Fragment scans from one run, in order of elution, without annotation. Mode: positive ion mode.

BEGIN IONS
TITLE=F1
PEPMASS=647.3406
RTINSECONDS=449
133.0835 7
161.0944 7
162.9900 7
177.0508 8
200.1385 8
257.1209 8
265.1056 8
266.1086 7
283.2742 7
289.2110 7
296.9748 8
300.1938 7
331.2218 7
337.1091 13
392.2947 8
451.1205 7
455.3490 8
479.2646 7
483.3691 10
527.3926 24
528.3969 17
647.3428 100
END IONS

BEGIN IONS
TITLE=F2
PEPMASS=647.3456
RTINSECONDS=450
142.9399 5
151.0316 4
183.0888 3
195.0560 4
239.0871 7
240.0981 3
265.1060 5
266.1148 4
283.1136 3
285.7186 3
287.1460 4
337.0972 13
347.2497 4
380.8957 3
527.3937 15
528.3947 8
528.6666 3
529.3916 4
609.4443 3
619.0993 3
644.4716 3
647.3405 100
END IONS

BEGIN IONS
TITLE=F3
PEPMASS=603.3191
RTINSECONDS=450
142.9368 9
151.0306 5
177.1151 6
185.0975 5
189.1115 6
191.1209 6
235.1120 6
261.1115 7
265.0877 6
297.2350 5
302.2051 5
365.1368 10
383.8659 5
385.3203 5
483.3629 8
499.3677 6
523.4216 22
524.4515 7
525.4191 7
578.9457 7
587.3331 6
603.3116 100
END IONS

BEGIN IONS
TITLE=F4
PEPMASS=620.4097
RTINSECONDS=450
105.0369 9
117.0884 8
133.0857 7
150.0510 9
175.9070 8
177.1104 7
247.1234 7
265.1639 14
293.2075 8
327.2039 14
331.7138 8
333.1493 9
337.1038 8
429.2971 7
523.4176 37
524.4259 11
540.4478 100
541.4537 46
542.4542 10
545.4010 53
577.2773 8
617.2637 8
END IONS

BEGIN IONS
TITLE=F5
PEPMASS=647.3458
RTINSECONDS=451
102.0650 2
142.9369 4
195.0594 2
201.1919 2
237.0719 2
239.0926 5
240.0983 2
243.1164 2
265.1003 3
287.1494 2
309.1279 2
337.1048 6
365.1320 2
527.3947 18
528.3927 4
529.3963 2
543.3801 2
544.3959 3
567.3898 3
567.4411 3
568.4555 2
647.3414 100
END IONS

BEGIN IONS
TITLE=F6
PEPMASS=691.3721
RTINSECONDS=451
129.0684 3
239.0877 4
267.1410 2
283.1095 4
283.2574 2
289.1975 3
303.1116 2
320.6871 3
322.2056 3
353.1571 3
366.1406 4
425.7745 3
571.4182 24
572.4178 12
573.4389 2
587.4128 6
611.4608 3
612.5060 3
637.3077 5
687.5693 3
689.4960 2
691.3668 100
END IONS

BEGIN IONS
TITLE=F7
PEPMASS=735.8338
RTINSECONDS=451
102.0684 18
117.0883 13
131.0686 12
133.0859 19
137.1322 11
161.1171 12
177.1124 32
229.2164 17
289.1684 15
333.1885 18
377.2172 17
463.2502 12
678.1086 11
715.4207 13
726.0028 13
728.1676 16
728.4966 11
733.5237 51
733.8422 100
734.0223 45
734.1766 99
735.8347 92
END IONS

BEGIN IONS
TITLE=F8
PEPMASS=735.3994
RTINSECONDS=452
131.0068 5
133.0865 8
239.0874 7
299.7344 4
324.2249 6
350.2224 4
387.7739 7
393.9107 4
418.9507 4
527.3926 4
612.8771 4
615.4445 32
616.4467 14
617.4362 5
633.4491 6
634.4619 5
725.0021 4
725.4888 7
728.4966 8
733.5139 16
733.8458 7
735.3931 100
END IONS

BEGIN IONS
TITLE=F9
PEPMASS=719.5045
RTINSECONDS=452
102.0730 9
117.0917 12
124.0816 21
133.0856 42
166.0859 16
168.1035 10
177.1100 17
178.1169 9
221.1300 9
333.1913 12
377.2186 9
419.7894 11
558.0697 10
713.4786 16
715.1313 11
715.8346 18
716.4633 22
716.5284 10
716.9614 11
717.4575 10
717.5282 14
719.4991 100
END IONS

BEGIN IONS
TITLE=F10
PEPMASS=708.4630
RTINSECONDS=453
133.0879 14
177.1120 11
265.2108 8
289.1583 14
302.2104 18
311.2126 8
365.1331 40
366.1426 28
368.2445 15
628.4999 100
629.5055 42
631.5017 12
633.4517 10
700.8164 9
702.9880 16
703.4709 9
704.8291 14
705.5273 20
706.1362 17
706.4731 18
706.8242 11
708.4549 13
END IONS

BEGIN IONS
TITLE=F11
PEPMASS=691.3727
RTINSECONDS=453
102.0676 4
133.0847 7
177.1112 7
190.1178 3
239.0832 4
243.1529 3
254.1487 2
302.2088 3
313.3104 3
365.1382 6
391.2783 3
568.8613 3
571.4174 24
572.4152 13
573.4245 3
591.4205 3
611.4056 2
611.4750 9
612.4729 5
681.4780 5
689.4887 9
691.3646 100
END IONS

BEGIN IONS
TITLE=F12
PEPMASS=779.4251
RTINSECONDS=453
133.0858 4
146.0932 4
195.0591 5
207.0488 4
221.1266 5
309.1274 4
401.2009 4
479.9830 4
571.4124 4
571.8354 4
583.2931 4
587.0011 4
615.4396 7
659.4725 27
660.4781 7
661.4749 7
678.4957 7
679.4893 15
700.5337 6
777.0931 5
777.4803 4
779.4192 100
END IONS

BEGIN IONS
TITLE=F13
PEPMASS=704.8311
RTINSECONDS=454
102.0670 19
124.0856 11
133.0858 31
134.0923 12
177.1133 18
199.0880 14
289.1620 18
331.1855 12
365.1353 94
366.1367 24
625.3858 14
628.4993 61
629.5001 13
696.4865 11
699.1407 16
699.4721 15
700.7892 14
702.1279 13
702.4551 13
702.5346 13
702.9894 14
704.8248 100
END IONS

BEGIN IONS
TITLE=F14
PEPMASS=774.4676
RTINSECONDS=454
135.9659 3
144.0888 3
210.1096 3
239.0819 3
243.1082 3
273.1732 3
287.1434 3
309.1449 3
315.1816 3
321.0432 3
531.3217 3
571.4216 3
659.4632 6
673.5224 4
673.5675 3
674.5309 5
677.4804 100
678.4830 48
679.4872 4
691.3668 3
711.1389 3
714.1004 3
END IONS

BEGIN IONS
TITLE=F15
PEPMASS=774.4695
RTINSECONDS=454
97.0654 3
115.0772 4
141.1117 3
145.0188 3
189.0544 3
209.1139 3
219.1297 3
251.0852 4
259.1078 3
265.1121 3
275.1882 3
331.2944 3
659.4711 12
673.5224 4
674.5352 4
677.4781 100
678.4840 47
679.4923 14
680.4838 6
689.4947 3
694.4635 3
771.6038 5
END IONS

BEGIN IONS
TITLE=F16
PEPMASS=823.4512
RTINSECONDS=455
189.0407 4
207.0232 6
239.0903 4
293.1704 4
337.0987 4
373.7479 4
381.1097 4
444.3142 4
463.2514 4
479.3302 4
615.4498 4
688.2319 4
703.4951 43
704.4991 16
705.4980 5
706.6082 4
721.5139 7
722.5065 20
723.5140 7
724.5228 8
735.4011 13
823.4460 100
END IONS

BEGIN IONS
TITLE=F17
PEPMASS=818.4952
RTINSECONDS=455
97.0643 3
107.0837 4
177.0826 4
432.7030 5
553.3602 5
562.3527 3
615.4498 4
646.2634 4
663.3777 4
681.0997 3
703.4985 14
716.5392 4
717.5528 7
718.5665 7
719.7384 4
721.5076 100
721.7346 3
722.4213 4
722.5110 29
723.5191 13
724.4982 4
805.3118 4
END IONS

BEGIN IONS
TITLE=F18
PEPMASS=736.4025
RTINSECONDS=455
111.1151 5
173.1546 5
210.1069 6
221.0824 6
226.1364 6
227.1259 7
233.1819 7
243.1311 5
280.2042 6
309.1281 13
327.1360 6
371.7825 6
391.2776 6
459.2803 8
615.4408 55
616.4520 28
617.4523 6
631.4280 6
655.5003 18
656.5040 9
729.4465 6
736.3965 100
END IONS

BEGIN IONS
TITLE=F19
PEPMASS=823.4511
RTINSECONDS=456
128.0720 4
195.0605 4
243.1577 4
283.1082 5
309.2770 4
471.7772 4
526.3381 4
608.7449 4
615.4372 4
662.4863 4
703.4977 37
704.4979 10
721.5035 8
721.5396 6
722.5064 14
723.5141 12
724.5272 7
743.5465 4
744.5522 6
744.5928 6
819.5668 4
823.4436 100
END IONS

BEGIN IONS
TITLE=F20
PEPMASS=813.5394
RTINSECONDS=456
133.0836 6
173.1178 6
229.1208 6
309.2796 7
313.1412 5
341.2910 5
373.2365 5
424.3069 6
442.2376 6
481.2537 6
631.5836 6
676.1683 6
699.5215 8
716.5530 100
717.5511 41
718.5629 13
721.5083 82
722.5042 13
737.4631 7
788.4069 6
810.5038 8
813.5460 6
END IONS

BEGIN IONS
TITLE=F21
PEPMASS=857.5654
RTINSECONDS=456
131.0683 8
199.1300 8
271.2051 8
296.3480 8
308.1234 8
309.2848 9
395.2852 8
413.3053 8
429.3673 10
441.2151 10
521.3553 10
529.2521 8
675.1605 8
760.5776 100
761.5762 58
762.5820 28
763.5901 9
765.5344 81
766.5421 21
810.6401 8
814.1479 9
853.6138 12
END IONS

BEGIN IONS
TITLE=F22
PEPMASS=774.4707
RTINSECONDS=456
113.1381 3
115.0430 3
163.1143 3
261.1277 4
273.1534 4
274.0907 3
324.2214 4
350.2671 3
371.1154 3
419.2504 3
456.1977 3
488.2418 3
659.4573 4
673.5414 4
674.5316 4
675.5272 4
677.4792 100
678.4821 30
679.4874 12
685.0845 3
693.4707 5
772.5217 5
END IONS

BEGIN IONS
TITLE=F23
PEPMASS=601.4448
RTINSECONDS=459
146.0957 5
306.1549 5
362.2225 4
365.1380 10
377.2211 4
419.3133 4
429.8168 5
441.2239 5
442.2435 5
480.8111 4
521.3738 4
581.4605 6
592.0361 5
592.9329 9
593.4227 7
593.9360 7
595.3997 11
595.9276 5
597.2188 4
598.4909 8
599.5038 10
601.4412 100
END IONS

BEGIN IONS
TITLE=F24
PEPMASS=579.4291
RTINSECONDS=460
117.0886 5
125.1327 5
133.0859 9
134.0901 5
168.1087 4
209.1225 5
221.1356 7
295.6830 5
441.2299 9
443.2966 5
458.7867 5
463.2543 5
514.1720 5
533.3681 5
562.4046 5
570.9125 28
571.4166 22
571.9088 8
572.4314 7
573.3896 7
573.8854 10
579.4255 100
END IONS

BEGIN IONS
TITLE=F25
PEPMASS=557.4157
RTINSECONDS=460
127.1468 7
133.0864 20
190.1248 10
275.1783 7
289.1661 11
327.2025 15
371.0999 10
372.1064 8
373.1013 16
377.2097 9
497.1878 8
525.2914 8
537.4363 9
541.3320 8
548.9055 35
549.3981 28
551.3759 11
551.8974 8
554.4572 19
554.8766 10
555.4689 22
557.4127 100
END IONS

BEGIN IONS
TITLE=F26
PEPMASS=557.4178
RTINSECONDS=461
133.0855 8
177.1143 6
212.1492 5
226.0466 5
313.3009 5
355.0667 6
371.0956 15
372.1002 11
374.0936 5
375.0864 7
446.1137 6
537.4325 5
548.8991 28
549.3982 24
549.9031 7
550.3865 6
551.3733 11
554.4193 6
555.2892 5
555.4165 6
555.4613 5
557.4117 100
END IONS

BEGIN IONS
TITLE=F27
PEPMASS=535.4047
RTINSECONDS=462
102.0679 7
133.0872 18
134.0947 6
199.1217 6
207.0345 7
219.1208 6
230.1543 6
299.0603 6
317.0446 6
318.2032 7
333.1931 6
434.2633 6
438.8410 8
511.5152 7
525.8876 6
526.8860 33
527.3893 27
527.8936 14
528.8905 6
530.3810 6
533.3467 9
535.3997 100
END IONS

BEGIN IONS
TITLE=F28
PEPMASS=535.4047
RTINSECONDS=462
117.0923 6
124.0826 7
133.0857 6
175.1037 3
223.1504 3
225.2670 3
274.1763 3
276.1683 3
385.7991 3
414.7598 5
428.2846 3
476.3137 3
497.2005 3
525.2804 4
526.8171 4
526.8870 33
527.3879 22
527.8744 13
528.3998 11
529.3695 13
529.8629 6
535.4000 100
END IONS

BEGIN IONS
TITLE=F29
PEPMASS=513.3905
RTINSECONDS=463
124.0785 14
126.0685 4
133.0844 15
177.1111 7
199.1273 5
254.1393 4
298.1718 4
333.2657 5
393.7413 4
395.2256 5
432.2603 4
497.3637 6
504.8728 98
505.3764 28
505.8795 19
507.3488 30
507.8502 18
508.3557 13
508.8522 7
510.3728 11
511.2916 6
513.3853 100
END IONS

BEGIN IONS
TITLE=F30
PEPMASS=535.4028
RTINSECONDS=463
179.1149 9
229.1299 7
239.1565 9
285.1848 8
321.2249 8
333.1859 10
335.2104 7
363.7869 9
406.7514 7
414.7593 14
415.7869 11
421.2403 7
466.8415 11
526.8882 37
527.3885 21
527.8864 16
529.3753 15
529.8787 12
530.3325 8
530.3682 8
533.3264 8
535.4001 100
END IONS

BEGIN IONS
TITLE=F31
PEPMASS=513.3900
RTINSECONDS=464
117.0994 4
133.0867 16
177.0894 11
210.1213 4
274.1897 4
385.8009 4
460.8641 5
481.3476 4
496.3811 4
502.8932 4
504.1809 4
504.8713 54
505.3155 5
505.3777 36
505.5211 4
505.8732 15
506.3615 5
507.3495 19
507.8550 10
508.8640 4
510.3846 5
513.3860 100
END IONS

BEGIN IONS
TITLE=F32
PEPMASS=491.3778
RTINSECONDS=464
133.0865 20
141.1590 8
174.1397 8
199.1218 8
259.9950 10
276.1570 14
300.2264 8
322.7484 9
357.3240 10
363.7263 9
374.2034 9
408.3209 8
421.2968 12
482.8608 100
482.9165 8
483.3620 75
483.8687 10
484.3632 13
485.3379 35
485.8431 19
488.6597 8
491.3756 73
END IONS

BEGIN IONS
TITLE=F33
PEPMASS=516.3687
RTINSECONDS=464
102.0662 13
111.1193 12
133.0847 23
177.1076 11
231.1327 11
245.1363 12
313.2662 28
377.2082 12
388.7902 17
393.2591 12
395.7148 14
496.3439 14
504.8734 52
505.3739 79
505.8790 19
506.3635 16
507.3526 35
507.8498 20
508.3513 26
513.3865 100
513.8913 64
514.3843 25
END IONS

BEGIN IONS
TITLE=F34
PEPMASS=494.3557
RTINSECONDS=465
133.0848 26
177.1116 23
199.1264 17
221.1369 17
232.1297 17
243.1612 12
314.3132 13
371.2281 18
373.2109 24
482.8613 85
483.3635 92
483.8627 35
484.3695 14
485.3373 94
485.8386 52
486.3434 32
486.8496 18
487.3483 13
491.3710 100
491.8743 55
492.3753 33
494.3540 75
END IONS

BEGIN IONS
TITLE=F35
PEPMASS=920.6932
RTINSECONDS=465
229.9226 12
247.9323 21
249.9309 10
268.9257 10
299.9279 10
321.9305 30
339.9450 11
340.9308 10
341.9369 25
427.3352 9
431.9494 12
433.9432 15
453.9525 13
523.9615 12
543.9572 18
565.9697 29
677.9749 64
678.9814 11
789.9915 47
790.9979 15
791.9896 10
920.6874 100
END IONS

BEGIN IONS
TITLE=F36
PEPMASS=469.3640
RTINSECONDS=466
131.0707 7
221.1343 8
225.2675 7
232.1282 8
265.1640 8
298.1788 7
333.2805 8
340.2058 15
340.7138 8
348.7197 14
351.6991 7
386.3011 8
388.2848 9
407.8190 8
460.8477 100
461.0691 7
461.3518 63
461.8477 15
462.3484 13
463.3253 72
463.8255 31
469.3618 67
END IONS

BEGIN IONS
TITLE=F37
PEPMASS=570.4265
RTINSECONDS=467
97.1014 10
111.1199 11
133.0839 10
177.1116 8
207.1289 7
313.2293 8
324.8984 7
425.9796 7
431.8305 7
434.2881 11
455.3150 7
506.9921 8
561.9079 60
562.4120 28
562.8943 15
563.4073 10
564.3823 11
567.0580 18
567.7446 14
568.4437 28
568.4747 12
570.4203 100
END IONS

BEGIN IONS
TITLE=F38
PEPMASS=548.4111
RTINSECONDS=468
102.0731 7
124.0807 6
133.0863 16
146.1029 6
236.1530 6
257.8164 6
295.6880 6
365.1420 7
369.9216 8
414.2739 6
414.7536 8
466.4211 14
467.4110 8
471.3611 7
481.2865 10
537.0014 6
539.8942 27
540.4011 40
540.9028 9
541.4008 8
542.3761 14
548.4075 100
END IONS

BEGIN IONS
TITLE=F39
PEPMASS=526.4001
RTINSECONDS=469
109.0999 7
113.1331 6
133.0875 9
177.1165 11
230.0007 5
265.1659 6
384.2348 13
392.7485 8
395.2289 9
483.2210 7
485.2570 8
509.3703 6
517.8816 82
518.3799 54
518.8813 8
520.3628 17
520.8641 20
523.3558 24
523.8650 5
524.3626 18
524.4116 12
526.3959 100
END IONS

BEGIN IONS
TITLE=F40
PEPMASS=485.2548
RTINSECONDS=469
125.0905 5
137.1301 5
141.1142 9
142.9329 8
151.1003 5
171.1037 5
189.1132 4
341.2327 5
383.3109 4
385.3156 4
405.3561 4
444.1804 5
482.3604 5
483.3710 18
483.4349 4
485.2524 100
END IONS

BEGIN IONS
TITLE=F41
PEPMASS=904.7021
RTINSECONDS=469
115.1135 6
117.0902 4
159.1374 3
173.1542 8
174.1267 4
175.1289 3
231.1969 6
233.1669 3
289.2345 7
383.3057 6
411.2430 3
433.2037 3
463.2636 3
463.3646 3
811.0999 4
831.0676 3
837.5773 6
887.6500 10
902.1109 4
902.6694 4
902.7350 3
904.6928 100
END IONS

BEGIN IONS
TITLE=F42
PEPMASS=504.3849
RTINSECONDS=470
124.0829 7
133.0855 17
177.1152 8
243.1549 8
287.1794 7
339.3278 9
362.2188 12
370.7393 10
373.7067 11
376.7982 7
399.2999 13
422.3785 8
427.3427 11
495.8683 78
496.3686 70
496.8685 13
497.3706 10
498.3465 43
498.8463 19
501.2167 8
502.8337 7
504.3800 100
END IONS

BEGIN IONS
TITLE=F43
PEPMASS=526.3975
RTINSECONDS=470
102.0677 11
123.1214 11
133.0859 21
177.1088 11
253.1705 11
329.8954 12
339.3328 14
345.2401 12
346.9155 11
392.7508 19
395.7148 11
412.2716 13
487.3262 11
517.8808 100
518.3791 67
518.8824 18
520.3616 30
520.8584 20
521.3655 11
524.3563 11
524.4092 21
526.3903 86
END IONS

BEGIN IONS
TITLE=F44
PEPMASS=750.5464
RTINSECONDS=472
89.0624 4
106.0623 3
115.1157 4
133.0859 4
173.1542 6
174.1633 4
185.1356 4
209.0994 3
214.1550 4
231.1919 4
233.1751 9
269.7176 3
299.2301 4
349.2560 4
360.2462 5
708.1837 4
729.5623 6
730.6082 4
746.5905 18
747.5867 15
748.8344 4
750.5434 100
END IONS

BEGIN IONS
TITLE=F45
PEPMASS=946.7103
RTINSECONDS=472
132.9895 4
133.0888 4
138.0908 4
195.1245 4
195.1523 4
246.2274 4
255.1577 4
298.7247 4
321.2143 3
365.3091 4
413.2610 4
473.2641 4
485.2509 10
486.2497 5
487.3156 5
883.9830 3
887.6187 4
929.6820 10
943.6190 4
944.6739 4
945.1892 4
946.7052 100
END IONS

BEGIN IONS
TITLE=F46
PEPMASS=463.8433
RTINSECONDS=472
115.1107 10
133.0841 7
174.1423 7
177.1169 7
214.1521 11
215.1220 7
243.1731 9
269.7306 7
289.2246 7
301.2168 9
330.2348 7
383.3136 100
384.3176 33
419.3703 7
444.3224 8
452.8551 14
453.3487 10
453.8484 8
455.3307 18
455.8257 22
461.3480 9
463.8390 20
END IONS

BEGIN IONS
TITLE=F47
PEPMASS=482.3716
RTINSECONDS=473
133.0855 20
162.1283 12
188.1087 11
340.3203 13
348.7180 20
351.1988 35
372.8107 11
383.3118 21
463.2635 21
465.3499 13
465.8372 11
473.8547 94
474.3528 80
474.8575 34
475.3571 17
476.3349 100
476.5226 11
476.8321 28
477.8341 17
480.3971 20
480.4340 12
482.3662 71
END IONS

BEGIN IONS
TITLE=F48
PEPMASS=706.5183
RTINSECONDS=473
133.0863 3
135.0473 3
151.0343 3
157.1048 3
177.1356 4
265.1853 3
269.2804 3
332.2179 3
356.9597 4
365.1341 24
367.1509 3
385.3014 3
438.8913 3
445.5011 3
485.2288 3
568.2237 3
626.1050 3
702.5724 8
703.5678 14
704.5427 3
704.5889 3
706.5145 100
END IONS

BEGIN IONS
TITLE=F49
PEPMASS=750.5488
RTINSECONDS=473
173.1554 25
202.1379 13
214.1580 18
221.1416 13
241.1964 14
269.7227 21
270.2110 13
277.7204 13
283.1573 16
298.7387 15
314.3107 14
347.2808 13
356.7831 14
382.3217 13
407.8551 12
423.2596 12
679.4684 13
714.4624 13
729.5560 15
743.0519 18
746.5826 21
750.5378 100
END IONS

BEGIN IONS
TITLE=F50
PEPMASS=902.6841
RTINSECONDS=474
95.0863 3
97.1002 2
117.0896 5
131.1048 2
133.0883 5
173.1537 11
231.1941 11
232.1947 4
265.1983 3
289.2352 5
291.2176 3
333.2660 3
397.2393 2
463.3603 4
523.3872 2
589.4609 2
657.4868 3
885.6516 5
886.6537 6
887.6664 11
888.6625 4
902.6794 100
END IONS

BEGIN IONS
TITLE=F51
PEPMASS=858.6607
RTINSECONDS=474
97.0995 5
123.1193 4
133.0847 9
134.0879 4
221.1357 7
223.1627 3
293.2965 3
295.1893 4
309.2012 4
335.2070 4
383.3607 4
384.3601 3
529.2895 3
535.4364 3
743.2363 4
794.0563 3
804.5449 4
841.6245 14
842.6244 9
843.6169 8
856.5844 6
858.6497 100
END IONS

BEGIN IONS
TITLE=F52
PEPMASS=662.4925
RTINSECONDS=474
133.0859 3
134.0879 3
145.1215 13
177.0589 4
202.0135 4
229.1422 3
232.1253 3
245.2272 3
251.1311 5
289.2262 3
305.1472 3
361.2969 3
377.2036 3
577.3835 3
617.9335 4
618.4476 4
631.4145 3
641.5126 5
658.5451 5
659.5493 4
660.5505 4
662.4911 100
END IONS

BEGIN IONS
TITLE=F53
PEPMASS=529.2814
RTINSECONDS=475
123.0442 4
125.1305 4
142.9348 10
144.0698 3
175.0276 4
177.1170 6
179.0033 4
200.1246 5
215.0346 4
222.1627 4
232.1282 4
263.1462 4
333.1861 4
362.2794 4
405.3615 4
425.3193 9
450.4207 8
451.4265 4
510.4054 4
521.8599 4
525.3128 4
529.2751 100
END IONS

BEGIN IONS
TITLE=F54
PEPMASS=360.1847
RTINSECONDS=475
105.0340 25
106.0369 6
123.0442 6
123.9390 6
134.9641 5
149.0325 6
163.0748 100
164.0806 20
165.0883 6
214.1114 5
317.1686 6
357.2602 5
358.1400 5
END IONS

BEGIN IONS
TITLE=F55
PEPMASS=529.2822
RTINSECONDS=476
135.1143 4
142.9392 9
151.1174 3
152.0353 3
175.0566 3
180.0929 2
194.1289 3
238.0910 3
239.1519 4
240.1509 3
286.2739 3
301.2180 3
317.2519 3
349.0147 3
405.3451 5
406.3669 3
425.3237 4
450.4102 10
451.4189 6
509.4268 3
520.3669 3
529.2771 100
END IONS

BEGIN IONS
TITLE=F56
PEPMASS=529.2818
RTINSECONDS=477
126.0640 7
133.0862 8
142.9366 15
177.1038 7
190.9508 7
192.1257 7
200.8988 7
229.9976 7
240.1508 8
263.8368 7
271.1955 7
308.2179 8
361.2713 7
378.7999 8
404.3373 11
408.3129 8
425.3201 7
449.7494 7
450.4145 14
509.4356 6
510.4368 7
529.2794 100
END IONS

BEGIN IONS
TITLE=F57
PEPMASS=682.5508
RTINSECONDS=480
105.0350 5
127.0684 4
134.0948 4
192.9507 5
199.1331 4
235.2375 5
258.1679 4
286.2773 4
309.1926 5
315.2301 5
337.1023 13
339.3303 7
353.2171 4
365.1360 14
366.1429 11
383.3552 4
384.3577 4
415.2567 6
531.3499 5
665.5229 35
666.5293 17
682.5457 100
END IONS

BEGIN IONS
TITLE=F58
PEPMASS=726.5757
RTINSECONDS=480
117.0945 4
133.0872 3
134.0856 5
173.1557 3
181.1939 5
219.1222 3
221.1397 6
262.1765 3
283.1646 3
372.2353 3
383.3534 4
397.2449 3
453.3705 3
466.3568 3
498.3014 3
505.9329 3
573.3137 4
709.5456 15
710.5481 7
711.5508 3
722.4725 3
726.5705 100
END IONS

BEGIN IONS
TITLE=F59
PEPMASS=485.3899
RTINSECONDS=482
115.1115 53
117.0909 42
141.1113 100
142.1198 64
173.1492 64
176.1343 61
186.1246 75
209.8190 58
231.1964 56
241.1565 56
282.9301 53
405.4219 58
411.2755 67
465.4032 47
482.3553 47
END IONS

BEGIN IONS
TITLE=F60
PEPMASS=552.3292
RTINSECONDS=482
175.1067 3
254.1301 3
259.0665 3
284.1420 4
296.2527 3
308.2322 3
330.2208 5
371.0817 3
384.9506 3
452.3904 2
471.2335 3
471.2859 4
471.3656 100
472.2635 2
472.3684 29
472.4258 3
473.3737 11
536.9975 3
550.4569 3
END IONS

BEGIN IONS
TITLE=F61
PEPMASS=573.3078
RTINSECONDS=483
107.0108 7
142.9380 7
157.0974 8
188.1098 7
227.9880 6
243.1233 8
243.9524 7
265.1627 7
321.9597 7
337.1100 6
388.2575 6
405.3216 6
425.3216 10
428.7626 6
431.1867 6
453.3535 12
470.3521 7
488.3304 7
494.4427 20
495.4512 12
496.4435 6
573.3033 100
END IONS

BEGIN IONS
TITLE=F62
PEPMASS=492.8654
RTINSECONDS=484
115.1127 18
117.0900 22
173.1524 44
174.1573 11
214.1543 20
231.1953 11
233.1720 15
243.1769 17
269.7184 8
270.2172 10
272.1943 17
289.2346 15
298.7353 11
481.8732 39
482.3722 30
482.8770 13
484.3484 56
484.8506 27
485.3532 12
490.3829 16
490.8795 8
492.8636 100
END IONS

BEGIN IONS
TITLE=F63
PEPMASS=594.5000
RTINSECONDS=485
95.0824 4
97.0995 4
117.0864 4
133.0871 7
217.0832 5
225.1180 4
233.1774 5
237.2235 4
303.2087 4
383.3719 4
471.3611 6
494.4101 12
510.4377 6
511.4422 6
515.3928 100
516.3380 4
516.3932 47
555.3964 4
577.4608 12
578.4684 8
591.8815 4
594.4930 20
END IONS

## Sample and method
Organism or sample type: Homo sapiens
Mass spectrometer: maXis
Material: skin swab
Study: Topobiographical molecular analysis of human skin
